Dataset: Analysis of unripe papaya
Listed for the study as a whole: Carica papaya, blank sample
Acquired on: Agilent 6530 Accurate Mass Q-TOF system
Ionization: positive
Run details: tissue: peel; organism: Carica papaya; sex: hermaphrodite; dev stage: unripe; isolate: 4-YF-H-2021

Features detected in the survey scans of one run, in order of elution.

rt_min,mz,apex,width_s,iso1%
32.76,694.141,1.8e3,21,-
32.76,546.400,1.5e3,10,-
32.76,182.961,1.2e3,3,-
32.79,616.463,1.7e3,19,-
32.80,748.038,1.2e3,5,-
32.80,284.328,1.5e3,3,-
32.81,274.272,1.5e3,20,-
32.82,228.197,2.2e3,25,-
32.82,614.481,1.3e3,11,-
32.85,380.336,2.3e3,26,-
32.85,185.096,1.7e3,2,-
32.85,408.308,1.4e3,6,-
32.86,512.410,1.3e3,7,-
32.86,141.112,1.2e3,1,-
32.88,660.490,1.3e3,27,-
32.88,308.279,1.2e3,11,-
32.90,512.404,1.3e3,9,-
32.90,502.376,1.3e3,8,-
32.90,185.099,1.5e3,2,-
32.91,158.153,1.5e3,26,-
32.91,408.310,1.2e3,9,-
32.92,363.309,1.6e3,26,-
32.92,694.141,1.6e3,20,-
32.93,185.093,2.3e3,2,-
32.95,163.132,1.6e3,4,-
32.95,616.465,1.3e3,5,-
32.95,193.146,1.2e3,3,-
32.96,230.250,1.6e3,2,-
32.96,614.484,1.2e3,4,-
32.97,512.413,1.3e3,25,-
32.97,291.251,1.2e3,3,-
32.97,468.385,1.8e3,32,-
32.97,570.458,1.5e3,7,-
32.97,193.143,1.1e3,9,-
32.99,228.194,1.8e3,5,-
32.99,158.081,1.9e3,20,-
33.00,163.128,1.6e3,1,-
33.01,319.283,1.5e3,11,-
33.01,102.086,1.3e3,18,-
33.01,304.299,1.2e3,15,-
